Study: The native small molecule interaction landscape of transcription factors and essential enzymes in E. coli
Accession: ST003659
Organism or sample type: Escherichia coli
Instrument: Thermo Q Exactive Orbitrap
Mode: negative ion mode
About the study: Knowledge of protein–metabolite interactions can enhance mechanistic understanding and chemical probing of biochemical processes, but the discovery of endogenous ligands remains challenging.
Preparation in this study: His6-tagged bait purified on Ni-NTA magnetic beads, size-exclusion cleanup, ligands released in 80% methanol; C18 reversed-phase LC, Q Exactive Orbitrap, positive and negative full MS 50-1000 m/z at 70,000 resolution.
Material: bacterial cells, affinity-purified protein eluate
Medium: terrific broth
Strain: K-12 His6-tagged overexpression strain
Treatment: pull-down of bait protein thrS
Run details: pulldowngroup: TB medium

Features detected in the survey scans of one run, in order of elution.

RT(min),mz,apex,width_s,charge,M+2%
2.06,176.894,1.2e4,10,-,-
2.08,204.912,7.9e4,35,-,-
2.08,178.933,6.8e4,37,-,-
2.08,350.870,5.2e4,58,-,-
2.08,281.878,3.1e4,91,-,-
2.08,216.903,1.4e4,14,-,-
2.08,779.729,1.3e4,6,-,-
2.08,282.875,1.2e4,8,-,-
2.08,147.044,1.1e4,17,-,-
2.10,271.228,1.7e4,73,-,-
2.10,156.951,1.3e4,8,-,-
2.10,107.049,1.2e4,12,-,-
2.12,416.842,5.0e4,47,-,-
2.12,734.734,2.0e4,32,-,-
2.12,285.271,1.0e4,9,-,-
2.14,138.940,3.3e4,40,-,-
2.14,946.663,2.2e4,32,-,-
2.14,200.941,1.8e4,46,-,-
2.14,668.762,1.7e4,21,-,-
2.14,206.928,1.4e4,12,-,-
2.14,272.900,1.3e4,12,-,-
2.16,408.854,2.5e4,37,-,-
2.16,346.852,2.0e4,102,-,-
2.16,251.128,1.3e4,14,-,-
2.16,191.070,1.2e4,12,-,-
2.16,180.066,1.1e4,15,-,-
2.19,456.834,3.2e4,54,-,-
2.19,221.118,1.2e4,13,-,-
2.19,120.080,1.1e4,6,-,-
2.21,284.898,2.0e4,35,-,-
2.21,168.102,1.0e4,9,-,-
2.23,146.081,3.4e4,328,-,-
2.23,628.770,2.8e4,37,-,-
2.23,182.930,2.2e4,49,-,-
2.23,142.899,1.3e4,55,-,-
2.23,186.157,1.2e4,9,-,-
2.25,562.798,2.6e4,38,-,-
2.25,200.894,2.1e4,68,-,-
2.25,215.009,1.5e4,77,-,-
2.25,160.948,1.4e4,32,-,-
2.25,166.983,1.0e4,8,-,-
2.27,125.899,1.6e4,13,-,-
2.29,193.923,1.5e4,62,-,-
2.29,244.985,1.0e4,15,-,-
2.29,153.967,1.0e4,12,-,-
2.31,270.812,6.7e4,258,-,-
2.31,149.933,1.7e4,49,-,-
2.31,138.909,1.4e4,9,-,-
2.36,130.925,2.5e4,62,-,-
2.36,132.995,1.3e4,27,-,-
2.36,156.951,1.1e4,15,-,-
2.36,182.081,1.0e4,12,-,-
2.38,116.958,3.5e4,53,-,-
2.38,522.806,2.7e4,51,-,-
2.38,192.925,2.0e4,72,-,-
2.38,452.817,1.6e4,72,-,-
2.38,320.872,1.6e4,70,-,-
2.38,216.903,1.4e4,37,-,-
2.40,270.215,1.5e4,55,-,-
2.40,265.144,1.3e4,17,-,-
2.40,149.080,1.1e4,5,-,-
2.42,224.077,3.5e4,72,-,-
2.42,209.154,1.3e4,51,-,-
2.42,123.055,1.2e4,9,-,-
2.42,144.029,1.2e4,13,-,-
2.44,179.107,1.1e4,6,-,-
2.46,129.029,1.2e4,22,-,-
2.46,297.959,1.1e4,46,-,-
2.46,282.947,1.1e4,10,-,-
2.48,125.899,1.5e4,22,-,-
2.48,297.134,1.1e4,21,-,-
2.48,245.190,9.3e3,13,-,-
2.51,558.780,1.8e4,63,-,-
2.51,492.808,1.3e4,8,-,-
2.51,426.838,1.2e4,26,-,-
2.51,239.165,1.2e4,31,-,-
2.51,123.027,1.1e4,19,-,-
2.51,119.049,1.1e4,9,-,-
2.51,155.045,1.0e4,10,-,-
2.53,178.071,4.8e4,78,-,-
2.53,285.271,1.3e4,23,-,-
2.53,309.171,1.3e4,12,-,-
2.53,223.118,1.2e4,35,-,-
2.53,214.152,9.6e3,13,-,-
2.55,269.176,1.4e4,73,-,-
2.57,215.905,3.6e4,81,-,-
2.57,321.870,1.7e4,76,-,-
2.59,107.049,1.2e4,18,-,-
2.59,134.922,1.0e4,27,-,-
2.61,311.974,5.1e4,188,-,-
2.61,1381.968,1.6e4,77,-,-
2.61,149.079,1.2e4,12,-,-
2.66,137.891,1.3e4,17,-,-
2.68,223.097,1.3e4,69,-,-
2.68,670.754,1.0e4,13,-,-
2.68,130.094,9.9e3,17,-,-
2.72,386.845,1.7e4,76,-,-
2.72,125.898,1.6e4,18,-,-
2.72,161.063,1.2e4,17,-,-
2.74,118.050,2.9e4,117,-,-
2.74,126.091,1.1e4,10,-,-
2.76,134.045,1.7e4,67,-,-
2.76,117.045,1.6e4,83,-,-
2.76,193.107,1.3e4,6,-,-
2.76,197.987,1.1e4,12,-,-
2.78,121.069,1.2e4,13,-,-
2.78,120.080,1.2e4,14,-,-
2.78,221.118,1.1e4,18,-,-
2.81,162.076,2.8e4,306,-,-
2.81,492.809,1.3e4,13,-,-
2.83,242.212,1.2e4,40,-,-
2.85,281.139,1.2e4,8,-,-
2.85,186.121,1.2e4,35,-,-
2.85,309.170,1.1e4,14,-,-
2.85,186.157,1.1e4,15,-,-
2.87,205.086,1.1e4,14,-,-
2.89,210.040,1.1e4,12,-,-
2.89,134.023,1.1e4,13,-,-
2.91,297.134,1.2e4,15,-,-
2.91,356.001,1.1e4,8,-,-
2.98,132.065,1.4e4,55,-,-
2.98,121.069,1.1e4,14,-,-
3.00,118.997,1.2e4,9,-,-
3.02,125.899,3.8e4,19,-,-
3.02,269.078,2.8e4,28,-,-
3.02,197.902,1.2e4,10,-,-
3.02,147.044,1.1e4,21,-,-
3.04,149.079,1.5e4,32,-,-
3.04,148.039,1.3e4,59,-,-
3.04,236.173,1.0e4,26,-,-
3.06,244.985,1.2e4,10,-,-
3.06,227.986,1.2e4,17,-,-
3.06,214.189,1.1e4,13,-,-
3.08,331.283,2.4e4,296,-,-
3.08,225.185,2.0e4,184,-,-
3.10,247.170,1.6e4,77,-,-
3.10,201.149,1.4e4,72,-,-
3.10,196.024,1.4e4,33,-,-
3.15,144.074,2.2e4,164,-,-
3.15,157.013,1.2e4,14,-,-
3.17,251.128,1.2e4,50,-,-
3.19,215.111,4.8e4,29,-,-
3.19,113.034,3.2e4,321,-,-
3.19,300.018,1.8e4,27,-,-
3.21,211.060,1.5e4,65,-,-
3.21,293.175,1.5e4,65,-,-
3.23,197.902,1.3e4,6,-,-
3.23,107.049,1.2e4,31,-,-
3.28,114.055,3.7e4,335,-,-
3.28,153.018,2.7e4,271,-,-
3.28,240.124,2.3e4,23,-,-
3.28,242.103,2.0e4,69,-,-
3.28,261.098,1.7e4,45,-,-
3.28,196.061,1.6e4,74,-,-
3.28,210.040,1.5e4,18,-,-
3.28,245.066,1.4e4,22,-,-
3.28,164.034,1.4e4,9,-,-
3.28,193.050,1.3e4,23,-,-
3.28,154.014,1.2e4,12,-,-
3.30,167.107,1.6e4,86,-,-
3.34,125.899,6.5e4,14,-,-
3.34,237.087,1.7e4,6,-,-
3.34,158.992,1.5e4,54,-,-
3.36,235.118,2.5e4,148,-,-
3.36,313.931,2.3e4,44,-,-
3.36,258.134,1.7e4,32,-,-
3.36,227.986,1.4e4,10,-,-
3.38,128.070,2.4e4,253,-,-
3.38,118.997,1.3e4,12,-,-
3.38,116.024,1.2e4,8,-,-
3.40,226.108,1.6e4,42,-,-
3.40,161.117,1.3e4,9,-,-
3.42,270.215,2.0e4,31,-,-
3.42,186.084,1.4e4,82,-,-
3.42,245.139,1.4e4,10,-,-
3.42,191.070,1.3e4,17,-,-
3.45,216.095,1.2e4,13,-,-
3.49,125.899,5.6e4,8,-,-
3.49,225.076,2.1e4,203,-,-
3.49,199.006,1.5e4,17,-,-
3.51,247.118,1.7e4,28,-,-
3.51,133.065,1.5e4,101,-,-
3.53,125.899,8.5e4,10,-,-
3.53,188.092,3.6e4,29,-,-
3.53,150.956,2.6e4,58,-,-
3.53,149.951,2.5e4,147,-,-
3.53,305.124,2.4e4,82,-,-
3.53,116.938,2.2e4,137,-,-
3.53,222.040,1.8e4,13,-,-
3.53,245.066,1.3e4,9,-,-
3.55,107.016,1.4e4,114,-,-
3.55,192.066,1.3e4,23,-,-
3.55,234.932,1.3e4,10,-,-
3.55,214.942,1.3e4,9,-,-
3.55,299.113,1.2e4,9,-,-
3.57,319.139,1.9e4,31,-,-
3.57,231.123,1.6e4,31,-,-
3.57,303.108,1.4e4,10,-,-
3.57,195.050,1.3e4,10,-,-
3.57,208.061,1.3e4,9,-,-
3.60,256.082,2.5e4,13,-,-
3.60,127.014,1.9e4,247,-,-
3.60,109.039,1.8e4,120,-,-
3.60,251.128,1.2e4,12,-,-
3.62,116.042,1.4e4,23,-,-
3.62,161.063,1.3e4,14,-,-
3.64,182.045,3.2e4,29,-,-
3.64,172.105,2.7e4,327,-,-
3.64,303.145,2.5e4,72,-,-
3.64,237.134,2.1e4,259,-,-
3.64,207.102,2.0e4,172,-,-
3.64,1381.969,1.8e4,55,-,-
3.64,167.107,1.4e4,13,-,-
3.64,285.098,1.2e4,44,-,-
3.66,209.118,1.4e4,12,-,-
3.66,148.039,1.1e4,8,-,-
3.68,291.145,5.9e4,22,-,-
3.68,188.100,1.9e4,91,-,-
3.68,118.903,1.8e4,22,-,-
3.68,179.107,1.1e4,10,-,-
3.70,293.124,2.7e4,19,-,-
3.70,328.049,1.8e4,5,-,-
3.70,270.134,1.7e4,10,-,-
3.72,116.906,1.6e4,32,-,-
3.74,275.150,2.4e4,91,-,-
3.74,242.212,1.2e4,13,-,-
3.77,167.034,4.6e4,22,-,-
3.77,187.115,1.6e4,137,-,-
3.77,149.078,1.5e4,12,-,-
3.79,125.899,7.9e4,14,-,-
3.79,239.067,2.7e4,6,-,-
3.79,307.139,2.2e4,45,-,-
3.79,317.124,1.7e4,18,-,-
3.79,281.160,1.6e4,134,-,-
3.79,321.155,1.5e4,6,-,-
3.79,171.847,1.4e4,12,-,-
3.79,123.055,1.3e4,20,-,-
3.79,209.154,1.3e4,10,-,-
3.81,226.994,3.1e4,8,-,-
3.81,186.084,1.6e4,32,-,-
3.81,304.900,1.3e4,19,-,-
3.81,144.990,1.3e4,17,-,-
3.83,299.113,2.0e4,70,-,-
3.83,363.166,1.4e4,19,-,-
3.85,334.150,5.2e4,9,-,-
3.85,221.066,1.5e4,15,-,-
3.85,117.045,1.3e4,10,-,-
3.87,335.171,1.3e5,13,1,-
3.87,480.852,1.5e4,5,-,-
3.87,183.014,1.3e4,15,-,-
3.89,171.011,2.1e4,12,-,-
3.89,239.059,1.5e4,14,-,-
3.92,165.091,2.0e4,205,-,-
3.92,150.063,1.6e4,152,-,-
3.92,159.084,1.6e4,10,-,-
3.92,161.063,1.5e4,9,-,-
3.92,116.042,1.3e4,8,-,-
3.94,151.042,2.4e4,6,-,-
3.94,317.124,2.2e4,18,-,-
3.94,269.077,2.0e4,10,-,-
3.94,286.002,1.8e4,24,-,-
3.94,210.040,1.5e4,17,-,-
3.94,245.066,1.3e4,13,-,-
3.96,125.899,1.0e5,20,-,-
3.96,234.932,1.7e4,35,-,-
3.96,271.228,1.5e4,24,-,-
3.96,158.992,1.5e4,14,-,-
3.96,201.149,1.2e4,26,-,-
3.98,202.108,3.7e4,26,-,-
3.98,133.065,1.6e4,18,-,-
3.98,201.039,1.2e4,15,-,-
4.00,325.165,3.2e4,17,-,-
4.00,194.081,1.3e4,24,-,-
4.02,351.166,3.2e4,15,-,-
4.02,331.139,2.0e4,90,-,-
4.02,370.872,1.7e4,40,-,-
4.02,109.039,1.6e4,8,-,-
4.04,245.139,1.7e4,17,-,-
4.04,189.127,1.7e4,122,-,-
4.04,287.150,1.7e4,40,-,-
4.04,137.096,1.5e4,131,-,-
4.04,134.046,1.4e4,17,-,-
4.06,210.113,4.3e4,26,-,-
4.06,226.006,2.7e4,148,-,-
4.06,341.288,1.8e4,170,-,-
4.06,212.092,1.8e4,88,-,-
4.09,167.107,1.8e4,46,-,-
4.11,253.083,1.2e5,9,-,-
4.11,214.144,2.8e4,12,-,-
4.11,183.014,1.8e4,10,-,-
4.13,193.050,1.9e4,9,-,-
4.13,255.160,1.5e4,146,-,-
4.13,178.976,1.3e4,9,-,-
4.15,309.170,5.6e4,9,-,-
4.15,349.186,3.8e4,23,-,-
4.15,166.123,3.1e4,22,-,-
4.15,168.102,2.0e4,141,-,-
4.15,171.847,1.7e4,10,-,-
4.15,285.098,1.6e4,15,-,-
4.17,195.138,1.9e4,179,-,-
4.17,365.181,1.5e4,8,-,-
4.17,137.891,1.3e4,12,-,-
4.17,148.039,1.3e4,14,-,-
4.19,405.212,2.8e4,27,-,-
4.19,301.165,2.6e4,96,-,-
4.19,152.107,1.3e4,17,-,-
4.21,393.213,5.5e4,18,-,-
4.21,131.053,2.0e4,261,-,-
4.21,214.942,1.4e4,23,-,-
4.23,170.035,2.3e4,153,-,-
4.23,233.190,1.6e4,132,-,-
4.26,311.186,4.8e4,6,-,-
4.26,170.031,1.6e4,40,-,-
4.26,281.160,1.5e4,26,-,-
4.26,194.081,1.2e4,12,-,-
4.28,270.215,1.4e4,19,-,-
4.30,169.016,3.3e4,210,-,-
4.30,180.066,2.3e4,161,-,-
4.32,194.045,7.6e4,9,-,-
4.32,188.100,1.8e4,92,-,-
4.32,269.078,1.4e4,24,-,-
4.34,244.905,1.5e4,15,-,-
4.34,189.127,1.5e4,9,-,-
4.34,168.022,1.4e4,15,-,-
4.36,121.031,5.1e4,144,-,-
4.36,109.039,1.7e4,20,-,-
4.36,456.803,1.7e4,105,-,-
4.36,180.102,1.6e4,15,-,-
4.36,313.165,1.4e4,14,-,-
4.38,194.988,2.4e4,42,-,-
4.38,409.207,2.3e4,28,-,-
4.38,359.171,2.2e4,55,-,-
4.38,162.981,1.8e4,58,-,-
4.38,134.972,1.3e4,8,-,-
4.41,227.004,2.2e4,77,-,-
4.43,135.047,2.0e4,18,-,-
4.43,261.098,1.7e4,42,-,-
4.43,407.228,1.6e4,13,-,-
4.43,130.991,1.5e4,28,-,-
4.43,249.098,1.3e4,5,-,-
4.45,154.123,2.8e4,9,-,-
4.45,350.838,1.8e4,87,-,-
4.45,193.050,1.4e4,13,-,-
4.47,198.113,1.0e5,9,-,-
4.47,107.016,1.6e4,33,-,-
4.47,211.170,1.5e4,14,-,-
4.47,158.943,1.5e4,20,-,-
4.47,191.070,1.4e4,19,-,-
4.49,235.072,4.4e4,8,-,-
4.49,169.069,2.0e4,83,-,-
4.49,317.124,1.8e4,13,-,-
4.49,210.040,1.5e4,15,-,-
4.49,176.894,1.5e4,5,-,-
4.51,210.983,2.4e4,23,-,-
4.51,227.986,1.6e4,20,-,-
4.51,233.190,1.5e4,15,-,-
4.51,215.009,1.4e4,14,-,-
4.53,137.096,1.4e4,6,-,-
4.53,245.139,1.4e4,24,-,-
4.55,146.986,6.7e4,26,-,-
4.62,315.181,2.1e4,90,-,-
4.64,226.071,6.0e4,9,-,-
4.64,257.175,2.4e4,9,-,-
4.64,451.254,2.3e4,19,-,-
4.64,154.964,1.6e4,27,-,-
4.66,228.160,1.1e5,8,-,-
4.66,207.138,6.8e4,19,-,-
4.66,150.956,2.0e4,35,-,-
4.66,158.992,1.6e4,42,-,-
4.68,144.054,1.5e4,17,-,-
4.70,165.058,1.3e5,8,-,-
4.70,109.039,1.9e4,29,-,-
4.72,173.117,4.0e4,375,-,-
4.72,226.108,1.7e4,41,-,-
4.72,212.092,1.5e4,20,-,-
4.72,389.181,1.5e4,14,-,-
4.72,233.066,1.4e4,10,-,-
4.72,247.170,1.3e4,18,-,-
4.72,204.087,1.3e4,9,-,-
4.77,195.138,1.7e4,10,-,-
4.77,189.127,1.5e4,22,-,-
4.77,214.942,1.5e4,38,-,-
4.77,134.972,1.4e4,17,-,-
4.79,182.008,4.7e4,9,-,-
4.79,391.197,2.4e4,116,-,-
4.79,233.924,1.9e4,10,-,-
4.79,176.894,1.8e4,15,-,-
4.79,132.866,1.7e4,15,-,-
4.79,230.945,1.7e4,31,-,-
4.81,232.924,1.1e5,144,-,-
4.81,174.954,6.1e4,254,-,-
4.81,155.946,5.4e4,230,-,-
4.81,194.939,4.0e4,302,-,-
4.81,156.943,3.8e4,204,-,-
4.81,285.207,3.0e4,14,-,-
4.81,245.066,2.1e4,71,-,-
4.81,186.981,2.0e4,14,-,-
4.81,325.165,1.8e4,29,-,-
4.81,303.144,1.8e4,34,-,-
4.81,197.902,1.8e4,6,-,-
